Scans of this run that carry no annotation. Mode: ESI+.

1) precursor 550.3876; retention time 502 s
#mass/charge | Height
55.054 | 27
60.081 | 168
71.073 | 49
86.096 | 451
98.984 | 24
104.107 | 938
125.000 | 282
184.073 | 1000
532.375 | 77
550.387 | 460

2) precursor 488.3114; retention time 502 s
#mass/charge | Height
120.966 | 87
145.998 | 46
176.992 | 272
195.003 | 38
427.258 | 76
445.269 | 1000
488.311 | 363

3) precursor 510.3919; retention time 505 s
#mass/charge | Height
60.081 | 121
71.073 | 38
86.096 | 275
98.984 | 22
104.107 | 1000
125.000 | 147
184.073 | 162
510.392 | 342

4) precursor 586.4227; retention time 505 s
#mass/charge | Height
60.081 | 125
71.073 | 35
86.096 | 343
93.070 | 23
98.984 | 32
104.107 | 1000
125.000 | 161
184.074 | 170
586.424 | 295

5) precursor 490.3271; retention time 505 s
#mass/charge | Height
52.969 | 31
86.914 | 33
120.966 | 121
145.998 | 81
165.091 | 44
180.080 | 43
240.299 | 42
367.318 | 91
429.273 | 290
447.284 | 1000
490.326 | 725

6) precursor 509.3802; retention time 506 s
#mass/charge | Height
60.081 | 147
71.073 | 75
86.096 | 570
87.100 | 34
98.984 | 46
104.107 | 1000
105.110 | 34
125.000 | 435
181.026 | 76
184.073 | 308
185.077 | 21
240.099 | 35
509.379 | 271

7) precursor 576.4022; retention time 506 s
#mass/charge | Height
60.081 | 206
67.054 | 31
71.073 | 68
86.096 | 591
95.086 | 28
98.984 | 31
104.107 | 1000
125.000 | 360
184.073 | 878
314.677 | 26
324.981 | 25
359.081 | 28
558.392 | 75
576.401 | 447

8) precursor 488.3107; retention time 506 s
#mass/charge | Height
176.992 | 187
195.001 | 69
207.789 | 41
228.776 | 43
427.257 | 55
445.268 | 1000
488.310 | 606

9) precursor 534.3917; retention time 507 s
#mass/charge | Height
55.054 | 20
56.050 | 21
57.034 | 32
60.081 | 205
67.054 | 22
71.073 | 124
86.096 | 913
98.984 | 110
104.107 | 873
125.000 | 588
181.026 | 97
184.073 | 366
240.100 | 74
534.392 | 1000

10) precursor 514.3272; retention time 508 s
#mass/charge | Height
120.967 | 43
142.047 | 31
145.998 | 69
176.992 | 159
195.004 | 40
453.270 | 139
471.285 | 1000
486.581 | 31
499.592 | 35
514.327 | 541

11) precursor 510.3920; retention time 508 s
#mass/charge | Height
57.070 | 22
60.081 | 102
71.073 | 30
86.096 | 308
98.984 | 34
104.107 | 1000
125.000 | 181
184.074 | 174
510.392 | 342

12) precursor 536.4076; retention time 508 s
#mass/charge | Height
60.081 | 149
71.073 | 57
86.096 | 353
98.984 | 34
104.107 | 1000
125.000 | 206
184.073 | 198
536.407 | 209

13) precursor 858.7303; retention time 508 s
#mass/charge | Height
60.081 | 65
86.096 | 397
103.926 | 29
104.107 | 68
125.000 | 256
184.073 | 1000
205.936 | 29
214.071 | 30
278.981 | 32
342.396 | 32
523.207 | 33
651.307 | 40
687.436 | 34
858.725 | 85

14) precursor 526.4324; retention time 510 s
#mass/charge | Height
52.049 | 55
57.070 | 88
85.101 | 68
88.039 | 112
89.060 | 1000
98.984 | 102
133.086 | 515
155.009 | 76
177.112 | 151
327.201 | 659
444.330 | 87

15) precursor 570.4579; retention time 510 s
#mass/charge | Height
87.044 | 53
89.060 | 1000
91.060 | 107
133.086 | 541
177.113 | 186
204.805 | 64
221.138 | 64
283.175 | 87
371.228 | 653
515.627 | 63

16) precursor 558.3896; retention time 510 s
#mass/charge | Height
60.081 | 41
71.073 | 38
86.096 | 266
104.107 | 1000
146.982 | 93
499.316 | 649
558.389 | 515

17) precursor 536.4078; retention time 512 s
#mass/charge | Height
60.081 | 72
86.096 | 173
104.107 | 1000
125.000 | 109
184.073 | 141
536.407 | 515

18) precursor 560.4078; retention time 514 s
#mass/charge | Height
60.081 | 202
67.054 | 26
71.073 | 163
86.096 | 954
95.085 | 30
98.984 | 83
104.107 | 1000
125.000 | 581
153.131 | 27
181.026 | 135
184.073 | 427
240.099 | 62
345.277 | 28
560.407 | 871

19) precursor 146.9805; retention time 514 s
#mass/charge | Height
58.065 | 104
59.069 | 20
64.927 | 387
86.096 | 71
87.100 | 25
90.091 | 23
100.112 | 79
104.107 | 119
105.954 | 29
123.964 | 1000
146.980 | 69

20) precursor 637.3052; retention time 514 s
#mass/charge | Height
55.055 | 118
57.070 | 753
83.049 | 1000
105.070 | 125
119.086 | 116
141.070 | 165
147.117 | 610
151.016 | 112
175.016 | 156
337.023 | 462
393.086 | 132
525.179 | 175
581.242 | 916
637.305 | 631

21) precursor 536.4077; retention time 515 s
#mass/charge | Height
60.081 | 120
71.073 | 57
86.096 | 277
98.984 | 27
104.107 | 1000
125.000 | 170
184.073 | 145
536.407 | 418

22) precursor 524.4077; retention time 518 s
#mass/charge | Height
60.081 | 112
69.070 | 47
71.073 | 50
83.085 | 42
86.096 | 277
88.039 | 154
98.984 | 77
104.107 | 1000
106.050 | 67
125.000 | 156
155.010 | 62
184.073 | 133
339.289 | 269
524.408 | 543

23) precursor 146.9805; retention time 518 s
#mass/charge | Height
58.065 | 75
64.927 | 406
86.096 | 119
100.112 | 107
104.107 | 123
105.954 | 36
123.965 | 1000
146.981 | 53

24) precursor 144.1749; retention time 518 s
#mass/charge | Height
57.070 | 46
62.929 | 346
88.112 | 48
102.091 | 20
102.128 | 85
103.956 | 34
121.966 | 1000
144.175 | 333

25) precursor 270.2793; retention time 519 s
#mass/charge | Height
57.070 | 302
71.085 | 270
146.855 | 39
158.154 | 150
270.279 | 1000

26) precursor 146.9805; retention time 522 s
#mass/charge | Height
58.065 | 101
62.060 | 30
64.927 | 403
86.096 | 104
100.112 | 82
101.116 | 22
104.107 | 147
105.954 | 30
123.964 | 1000
146.980 | 69

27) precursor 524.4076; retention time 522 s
#mass/charge | Height
60.081 | 79
71.073 | 33
86.096 | 195
88.039 | 36
98.984 | 27
104.107 | 1000
106.050 | 20
125.000 | 108
184.073 | 106
339.288 | 70
524.407 | 581

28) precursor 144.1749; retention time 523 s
#mass/charge | Height
57.070 | 48
62.929 | 357
88.112 | 47
102.128 | 78
103.955 | 39
121.966 | 1000
144.175 | 370

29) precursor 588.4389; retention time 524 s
#mass/charge | Height
60.081 | 108
71.073 | 43
86.096 | 256
98.984 | 27
104.107 | 1000
125.000 | 129
184.073 | 155
588.438 | 392

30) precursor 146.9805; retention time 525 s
#mass/charge | Height
58.065 | 123
62.060 | 26
64.927 | 448
86.096 | 137
100.112 | 74
101.116 | 22
104.107 | 158
105.111 | 22
105.954 | 49
108.088 | 21
123.964 | 1000
146.980 | 68

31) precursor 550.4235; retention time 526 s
#mass/charge | Height
60.081 | 89
71.073 | 37
83.086 | 21
86.096 | 308
91.060 | 40
98.984 | 32
104.107 | 1000
125.000 | 137
184.073 | 158
550.424 | 281

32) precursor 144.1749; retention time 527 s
#mass/charge | Height
57.070 | 46
62.929 | 314
88.112 | 54
102.128 | 94
103.956 | 27
121.966 | 1000
144.175 | 385

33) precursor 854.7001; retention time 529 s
#mass/charge | Height
60.081 | 57
67.926 | 39
86.096 | 329
91.068 | 57
124.992 | 44
125.000 | 281
180.098 | 46
184.073 | 1000
196.126 | 44
225.988 | 49
329.016 | 44
347.149 | 46
556.780 | 52
625.305 | 55

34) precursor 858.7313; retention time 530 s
#mass/charge | Height
60.081 | 50
86.096 | 223
88.994 | 24
104.107 | 36
125.000 | 175
184.074 | 1000
185.077 | 28
191.041 | 25
407.129 | 26
849.266 | 33
858.727 | 96

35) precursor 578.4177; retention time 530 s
#mass/charge | Height
55.055 | 32
60.081 | 161
69.070 | 32
71.073 | 67
86.096 | 569
91.061 | 56
98.984 | 37
104.107 | 1000
125.000 | 300
158.127 | 31
184.074 | 851
365.323 | 33
560.405 | 119
578.419 | 427

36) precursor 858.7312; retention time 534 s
#mass/charge | Height
60.081 | 63
86.096 | 300
90.942 | 23
96.982 | 21
98.984 | 28
125.000 | 166
184.073 | 1000
428.937 | 23
444.827 | 24
858.729 | 52

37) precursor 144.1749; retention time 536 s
#mass/charge | Height
57.070 | 46
62.929 | 294
88.112 | 61
102.091 | 27
102.128 | 104
103.956 | 23
121.966 | 1000
144.175 | 416

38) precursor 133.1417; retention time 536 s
#mass/charge | Height
86.096 | 362
87.100 | 1000
91.095 | 96
115.131 | 93
115.971 | 54
133.142 | 672

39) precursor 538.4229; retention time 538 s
#mass/charge | Height
60.081 | 131
71.073 | 38
86.096 | 315
104.107 | 1000
125.000 | 161
184.073 | 189
538.423 | 273

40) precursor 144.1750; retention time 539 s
#mass/charge | Height
57.070 | 51
62.929 | 318
88.112 | 66
102.091 | 24
102.128 | 93
103.956 | 39
121.966 | 1000
144.175 | 380

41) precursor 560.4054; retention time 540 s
#mass/charge | Height
60.081 | 49
71.073 | 66
86.096 | 362
104.107 | 1000
146.983 | 68
221.175 | 60
247.312 | 49
501.332 | 413
538.766 | 68
560.405 | 452

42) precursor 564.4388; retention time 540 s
#mass/charge | Height
60.081 | 93
71.073 | 32
86.096 | 220
98.984 | 22
104.107 | 1000
125.000 | 134
184.074 | 136
564.439 | 522

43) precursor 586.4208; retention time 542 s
#mass/charge | Height
60.081 | 48
71.073 | 53
86.096 | 277
104.107 | 1000
146.982 | 91
527.347 | 505
586.421 | 469

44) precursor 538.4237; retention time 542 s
#mass/charge | Height
57.070 | 27
60.081 | 161
71.073 | 70
86.096 | 367
98.984 | 47
104.107 | 1000
125.000 | 229
184.073 | 202
538.422 | 89

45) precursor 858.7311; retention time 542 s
#mass/charge | Height
60.081 | 54
71.073 | 24
86.096 | 332
104.107 | 23
125.000 | 233
184.074 | 1000
249.012 | 23
285.177 | 24
359.823 | 30
366.025 | 25
806.265 | 25
858.735 | 41

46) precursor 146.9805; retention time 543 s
#mass/charge | Height
58.065 | 99
64.927 | 301
86.096 | 123
87.100 | 27
100.112 | 91
101.116 | 36
104.107 | 162
105.110 | 32
105.954 | 31
123.964 | 1000
146.981 | 75

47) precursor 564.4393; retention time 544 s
#mass/charge | Height
60.081 | 157
71.073 | 54
86.096 | 352
98.984 | 34
104.107 | 1000
125.000 | 219
184.074 | 184
564.439 | 212

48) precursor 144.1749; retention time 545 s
#mass/charge | Height
57.070 | 33
62.929 | 307
88.112 | 50
102.128 | 86
103.956 | 38
121.966 | 1000
144.175 | 288

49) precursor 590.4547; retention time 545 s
#mass/charge | Height
60.081 | 137
71.073 | 53
86.096 | 312
98.984 | 31
104.107 | 1000
125.000 | 176
184.074 | 173
590.454 | 300

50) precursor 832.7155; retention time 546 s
#mass/charge | Height
60.081 | 56
86.096 | 232
125.000 | 188
178.075 | 27
184.074 | 1000
832.710 | 88

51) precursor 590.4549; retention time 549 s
#mass/charge | Height
60.081 | 104
71.073 | 45
86.096 | 272
98.984 | 24
104.107 | 1000
125.000 | 157
184.073 | 155
590.454 | 343

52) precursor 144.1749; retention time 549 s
#mass/charge | Height
57.070 | 48
62.929 | 282
88.112 | 39
102.128 | 85
103.955 | 31
121.966 | 1000
144.175 | 400

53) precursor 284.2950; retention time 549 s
#mass/charge | Height
57.070 | 56
99.044 | 103
164.905 | 49
225.792 | 60
284.295 | 1000

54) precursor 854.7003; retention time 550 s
#mass/charge | Height
50.056 | 52
58.048 | 57
60.081 | 83
62.078 | 52
86.096 | 426
125.000 | 347
171.917 | 70
184.074 | 1000
204.015 | 82
264.724 | 61
433.303 | 71

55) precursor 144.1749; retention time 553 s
#mass/charge | Height
57.070 | 46
62.036 | 23
62.929 | 252
72.897 | 29
81.029 | 25
88.112 | 50
102.128 | 89
121.966 | 1000
144.175 | 353

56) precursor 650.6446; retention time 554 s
#mass/charge | Height
82.065 | 146
91.067 | 115
195.195 | 41
252.269 | 94
264.269 | 1000
282.279 | 109
503.980 | 46
632.633 | 167

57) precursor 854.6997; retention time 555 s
#mass/charge | Height
55.926 | 33
60.081 | 63
71.073 | 45
86.096 | 279
101.997 | 38
125.000 | 215
184.074 | 1000
252.981 | 34
436.072 | 38
452.004 | 40

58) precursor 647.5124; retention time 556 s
#mass/charge | Height
60.081 | 38
86.096 | 180
125.000 | 108
184.074 | 1000

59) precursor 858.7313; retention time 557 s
#mass/charge | Height
60.081 | 78
86.096 | 361
98.984 | 45
125.000 | 276
183.110 | 28
184.074 | 1000
214.042 | 26
221.173 | 29
493.537 | 24
504.883 | 28
506.612 | 24
697.493 | 28
784.408 | 30
858.727 | 52

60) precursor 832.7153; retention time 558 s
#mass/charge | Height
54.954 | 31
60.081 | 94
63.913 | 32
75.945 | 38
86.096 | 223
98.984 | 34
110.147 | 37
125.000 | 199
142.072 | 33
184.074 | 1000
301.976 | 48
598.030 | 42

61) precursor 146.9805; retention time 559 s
#mass/charge | Height
58.065 | 166
64.927 | 470
86.096 | 140
100.112 | 110
104.107 | 219
105.954 | 44
123.965 | 1000
133.961 | 38
146.980 | 92

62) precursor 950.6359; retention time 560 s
#mass/charge | Height
57.070 | 127
107.049 | 26
161.097 | 28
163.112 | 42
188.083 | 75
203.107 | 179
217.156 | 21
219.175 | 24
259.169 | 1000
615.705 | 27
713.845 | 22
761.015 | 21
924.788 | 24

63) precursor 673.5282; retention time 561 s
#mass/charge | Height
86.096 | 265
91.038 | 60
125.000 | 184
176.856 | 55
184.074 | 1000
196.790 | 55
352.719 | 58
403.975 | 61
427.932 | 68

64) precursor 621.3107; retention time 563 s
#mass/charge | Height
57.070 | 652
83.049 | 136
147.117 | 242
159.081 | 127
215.144 | 132
223.052 | 1000
241.063 | 160
271.206 | 136
279.115 | 268
335.177 | 139
453.120 | 107
509.185 | 484
565.250 | 171
621.309 | 332

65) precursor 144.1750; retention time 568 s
#mass/charge | Height
57.070 | 34
62.929 | 201
88.112 | 58
102.128 | 94
103.955 | 25
121.966 | 1000
144.175 | 449

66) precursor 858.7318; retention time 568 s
#mass/charge | Height
60.081 | 71
71.073 | 47
86.096 | 415
91.068 | 30
98.984 | 52
104.107 | 41
125.000 | 299
184.074 | 1000
491.114 | 27
522.537 | 24
551.664 | 24
615.764 | 24
735.055 | 32
858.736 | 45

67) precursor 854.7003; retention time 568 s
#mass/charge | Height
60.081 | 54
71.073 | 49
86.096 | 333
106.992 | 46
124.146 | 49
125.000 | 228
184.074 | 1000
854.706 | 82

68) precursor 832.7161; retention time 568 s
#mass/charge | Height
65.905 | 27
86.097 | 223
125.000 | 164
184.074 | 1000
507.455 | 30
832.715 | 70

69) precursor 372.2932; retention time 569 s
#mass/charge | Height
55.055 | 85
58.995 | 75
69.070 | 132
71.086 | 62
76.022 | 78
80.956 | 50
81.070 | 65
83.085 | 56
95.086 | 133
97.101 | 98
165.845 | 56
268.300 | 172
355.264 | 96
372.293 | 1000

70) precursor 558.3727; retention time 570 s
#mass/charge | Height
52.912 | 49
116.053 | 64
188.071 | 256
200.022 | 65
205.097 | 146
344.253 | 62
382.776 | 63
438.939 | 69
541.348 | 132
558.373 | 1000

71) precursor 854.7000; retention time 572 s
#mass/charge | Height
60.081 | 85
86.096 | 352
91.061 | 82
98.984 | 35
107.011 | 34
122.945 | 35
125.000 | 204
162.807 | 33
184.073 | 1000
223.947 | 32
272.961 | 38
447.788 | 37
667.623 | 37
854.691 | 128

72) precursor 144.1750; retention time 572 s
#mass/charge | Height
57.070 | 68
62.929 | 429
88.112 | 57
100.112 | 30
102.091 | 27
102.128 | 94
103.955 | 30
121.966 | 1000
144.175 | 297

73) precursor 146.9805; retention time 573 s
#mass/charge | Height
57.070 | 28
58.065 | 116
64.928 | 257
86.096 | 131
87.862 | 33
100.112 | 115
101.115 | 45
104.107 | 192
104.113 | 37
105.954 | 37
123.965 | 1000
141.946 | 28
146.981 | 75

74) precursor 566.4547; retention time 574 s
#mass/charge | Height
60.081 | 140
86.096 | 262
91.926 | 70
104.107 | 1000
125.000 | 127
184.073 | 181
566.454 | 338

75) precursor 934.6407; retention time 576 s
#mass/charge | Height
83.049 | 175
107.049 | 568
147.081 | 116
149.060 | 160
163.112 | 1000
203.143 | 149
205.123 | 74
219.175 | 497
415.174 | 99
471.238 | 87
527.301 | 128
581.237 | 59
637.299 | 73
731.413 | 57

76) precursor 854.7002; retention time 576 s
#mass/charge | Height
60.081 | 49
79.885 | 39
86.096 | 363
91.060 | 106
91.078 | 45
125.000 | 238
184.074 | 1000
854.697 | 109

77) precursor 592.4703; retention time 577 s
#mass/charge | Height
60.081 | 113
71.073 | 34
86.096 | 313
98.984 | 27
104.107 | 1000
125.000 | 157
184.074 | 192
592.470 | 323

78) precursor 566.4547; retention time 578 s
#mass/charge | Height
60.081 | 131
86.096 | 222
91.068 | 191
104.107 | 1000
125.000 | 143
156.091 | 58
184.074 | 112
233.884 | 56
481.994 | 62
566.454 | 706

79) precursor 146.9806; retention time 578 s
#mass/charge | Height
58.065 | 108
64.927 | 321
86.096 | 118
96.980 | 45
97.992 | 49
104.107 | 146
123.965 | 1000
146.980 | 47

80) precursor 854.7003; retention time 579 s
#mass/charge | Height
57.988 | 22
60.081 | 50
71.073 | 26
86.096 | 316
109.084 | 25
125.000 | 209
184.073 | 1000
241.755 | 28
519.406 | 28
854.694 | 92

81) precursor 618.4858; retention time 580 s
#mass/charge | Height
60.081 | 47
71.073 | 53
86.096 | 143
104.107 | 1000
125.000 | 158
132.830 | 44
143.045 | 47
151.008 | 46
184.073 | 125
228.808 | 45
281.209 | 54
618.485 | 345

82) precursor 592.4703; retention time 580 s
#mass/charge | Height
60.081 | 124
71.073 | 57
86.096 | 315
98.984 | 37
104.107 | 1000
125.000 | 141
184.073 | 140
592.471 | 353

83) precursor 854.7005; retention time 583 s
#mass/charge | Height
52.949 | 43
56.070 | 43
60.081 | 69
71.073 | 53
86.096 | 346
125.000 | 267
184.074 | 1000
246.826 | 51
593.740 | 58

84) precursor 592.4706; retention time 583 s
#mass/charge | Height
60.081 | 112
67.072 | 21
71.073 | 45
86.096 | 275
98.984 | 28
104.107 | 1000
125.000 | 147
184.074 | 135
426.520 | 24
480.151 | 22
516.229 | 21
592.470 | 521

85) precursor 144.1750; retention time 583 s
#mass/charge | Height
57.070 | 37
62.929 | 458
88.112 | 56
102.091 | 38
102.128 | 83
103.956 | 50
121.966 | 1000
144.175 | 275

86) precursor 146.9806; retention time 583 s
#mass/charge | Height
58.065 | 113
64.927 | 279
86.096 | 175
97.883 | 42
100.112 | 80
104.107 | 161
123.965 | 1000

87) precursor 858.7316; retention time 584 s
#mass/charge | Height
86.096 | 221
125.000 | 143
184.074 | 1000
204.187 | 74
279.778 | 64
563.790 | 70
581.170 | 81
611.611 | 72
691.161 | 77
699.507 | 86
764.806 | 75
801.705 | 74
837.657 | 72
844.230 | 92

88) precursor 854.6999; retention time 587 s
#mass/charge | Height
54.909 | 27
60.081 | 66
74.991 | 34
86.096 | 278
125.000 | 205
184.074 | 1000
216.241 | 34
413.375 | 35
465.984 | 40

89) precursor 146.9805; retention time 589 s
#mass/charge | Height
58.065 | 123
64.927 | 363
86.096 | 101
87.100 | 32
100.112 | 46
104.107 | 145
105.110 | 42
105.954 | 38
123.965 | 1000
146.980 | 73

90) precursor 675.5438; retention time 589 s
#mass/charge | Height
60.081 | 58
86.096 | 269
104.107 | 22
125.000 | 187
184.073 | 1000

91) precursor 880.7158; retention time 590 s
#mass/charge | Height
60.081 | 53
71.073 | 29
86.096 | 214
125.000 | 125
149.939 | 21
184.074 | 1000
880.712 | 75

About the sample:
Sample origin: Homo sapiens
MS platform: Q Exactive
Clinical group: cystic fibrosis
Treatment: before Trikafta
Data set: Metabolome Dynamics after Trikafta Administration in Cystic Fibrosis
